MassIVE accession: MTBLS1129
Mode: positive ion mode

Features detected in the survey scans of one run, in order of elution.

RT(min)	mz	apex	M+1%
3.35	903.610	4.6e3	-
3.35	752.847	3.8e3	-
3.35	898.491	3.8e3	56
3.36	769.423	1.5e4	-
3.36	680.882	1.4e4	-
3.36	240.146	1.2e4	-
3.36	678.848	1.2e4	77
3.36	858.206	1.1e4	27
3.36	940.185	7.1e3	-
3.36	746.187	6.6e3	65
3.36	870.415	6.6e3	-
3.36	748.646	6.1e3	56
3.36	907.175	5.7e3	139
3.36	870.011	5.4e3	-
3.36	940.292	4.7e3	-
3.36	920.157	4.6e3	-
3.36	527.707	4.5e3	-
3.36	674.668	4.2e3	120
3.36	855.491	4.0e3	-
3.36	680.634	1.0e4	110
3.36	690.620	9.8e3	65
3.36	940.071	9.4e3	-
3.36	703.595	7.5e3	-
3.36	703.270	6.3e3	-
3.36	870.213	5.8e3	-
3.36	690.368	5.1e3	-
3.36	527.954	4.6e3	60
3.36	690.116	4.2e3	-
3.36	552.301	3.9e3	-
3.37	594.295	6.9e3	99
3.37	725.174	3.9e3	-
3.37	942.392	1.6e4	94
3.37	594.546	8.7e3	44
3.37	641.915	4.3e3	-
3.37	792.057	4.1e3	113
3.38	255.945	1.2e4	-
3.38	698.326	4.2e3	-
3.38	614.831	6.3e3	67
3.38	696.674	5.9e3	106
3.38	736.145	4.0e3	127
3.38	165.047	3.8e3	-
3.39	726.662	1.3e4	126
3.39	727.416	9.5e3	-
3.39	969.210	7.3e3	-
3.39	736.397	7.3e3	52
3.39	537.800	7.0e3	-
3.39	968.546	5.3e3	173
3.39	589.320	4.8e3	-
3.39	538.294	3.9e3	-
3.39	589.524	3.7e3	-
3.39	707.870	1.5e4	81
3.39	921.651	5.7e3	-
3.39	921.811	5.2e3	-
3.39	257.979	5.1e3	-
3.39	484.898	4.1e3	76
3.39	733.919	3.9e3	-
3.39	722.857	3.7e3	60
3.40	809.916	2.0e4	98
3.40	552.927	5.5e3	104
3.40	703.875	5.1e3	89
3.40	939.966	4.8e3	-
3.40	828.886	4.1e3	98
3.40	881.114	3.8e3	-
3.41	255.942	1.3e4	-
3.41	698.344	7.6e3	92
3.41	239.966	7.2e3	-
3.41	728.852	4.8e3	-
3.41	716.924	4.0e3	84
3.42	603.284	1.4e4	47
3.42	603.034	9.5e3	111
3.42	991.251	5.3e3	-
3.42	922.501	5.3e3	-
3.42	231.907	4.6e3	-
3.42	583.088	7.1e3	-
3.42	804.052	5.5e3	-
3.42	728.860	4.8e3	-
3.42	991.376	4.8e3	-
3.42	728.606	4.7e3	65
3.42	482.627	4.5e3	-
3.42	583.491	4.4e3	-
3.42	791.421	4.1e3	90
3.42	693.361	4.0e3	-
3.42	517.593	3.8e3	-
3.43	583.287	7.3e3	-
3.43	203.063	6.4e3	-
3.43	922.991	5.4e3	-
3.43	542.718	5.4e3	-
3.43	482.832	5.3e3	-
3.43	771.996	4.2e3	-
3.43	483.030	3.9e3	-
3.43	803.703	3.8e3	140
3.43	456.710	6.3e3	43
3.43	805.783	5.0e3	-
3.43	772.407	4.8e3	-
3.44	842.598	1.2e4	-
3.44	873.942	1.1e4	128
3.44	842.801	1.1e4	-
3.44	842.399	1.1e4	28
3.44	842.999	7.9e3	-
3.44	805.188	6.3e3	-
3.44	771.415	6.1e3	-
3.44	874.943	5.9e3	-
3.44	842.197	4.5e3	-
3.44	843.202	4.2e3	-
3.44	875.457	4.0e3	-
3.44	805.384	6.8e3	-
3.44	576.617	6.3e3	107
3.44	805.586	6.0e3	-
3.44	707.950	4.7e3	107
3.44	405.189	4.0e3	-
3.45	675.355	9.4e3	69
3.45	675.854	6.2e3	46
3.45	776.916	4.8e3	-
3.45	777.169	4.6e3	-
3.45	765.698	4.3e3	114
3.45	563.276	6.9e3	61
3.45	544.303	5.9e3	61
3.45	881.481	5.5e3	112
3.45	555.290	4.0e3	62
3.46	615.903	1.9e4	-
3.46	638.014	1.3e4	108
3.46	616.099	1.2e4	-
3.46	615.499	1.1e4	28
3.46	616.302	6.9e3	-
3.46	757.449	4.4e3	37
3.46	615.699	1.9e4	-
3.46	769.369	1.3e4	71
3.46	769.122	8.0e3	152
3.46	513.255	6.5e3	48
3.46	909.771	6.5e3	141
3.46	875.936	6.0e3	94
3.46	513.420	4.9e3	47
3.47	644.050	8.2e3	50
3.47	644.302	6.8e3	-
3.47	739.888	5.6e3	-
3.47	525.277	4.9e3	68
3.47	732.387	4.3e3	-
3.47	515.442	4.1e3	-
3.47	732.182	4.8e3	-
3.47	584.272	4.2e3	56
3.47	732.587	4.2e3	-
3.47	592.753	3.9e3	-
3.47	692.327	3.8e3	-
3.48	834.414	8.8e3	-
3.48	573.279	8.4e3	63
3.48	834.606	8.2e3	-
3.48	835.006	6.2e3	-
3.48	701.821	6.0e3	68
3.48	395.171	5.2e3	56
3.48	643.796	5.2e3	-
3.48	834.809	7.1e3	-
3.49	304.244	7.6e3	-
3.49	720.790	7.4e3	72
3.49	781.408	4.9e3	92
3.49	255.945	1.3e4	-
3.49	508.273	4.4e3	-
3.49	722.374	4.3e3	55
3.49	378.666	3.7e3	-
3.50	622.822	8.2e3	48
3.50	610.535	4.7e3	-
3.50	610.733	4.2e3	-
3.50	610.330	3.9e3	-
3.50	829.759	3.6e3	138
3.50	623.073	7.9e3	-
3.50	331.210	7.3e3	-
3.50	622.573	6.0e3	-
3.50	597.315	3.8e3	-
3.52	316.055	1.5e4	-
3.52	194.154	9.4e3	-
3.52	280.098	7.5e3	-
3.52	557.668	4.5e3	-
3.53	696.584	5.5e3	52
3.53	557.469	4.9e3	-
3.53	770.913	3.7e3	46
3.53	763.432	1.5e4	37
3.53	615.407	6.6e3	32
3.54	601.579	1.3e4	77
3.54	901.864	8.2e3	86
3.54	893.880	5.9e3	90
3.54	605.979	4.0e3	122
3.54	620.255	1.2e4	57
3.54	679.352	3.8e3	49
3.55	773.612	5.8e3	-
3.55	773.814	4.9e3	-
3.55	774.013	4.4e3	-
3.56	678.778	3.8e3	-
3.56	648.767	1.1e4	73
3.56	976.478	5.4e3	80
3.56	629.792	5.3e3	56
3.57	286.200	6.8e3	-
3.59	703.575	6.6e3	-
3.60	717.859	1.5e4	81
3.60	736.839	1.0e4	82
3.60	725.845	1.7e4	88
3.60	733.827	1.5e4	79
3.60	717.864	1.4e4	84
3.60	489.556	7.7e3	81
3.60	471.580	6.9e3	90
3.60	728.852	5.4e3	84
3.60	563.809	4.6e3	59
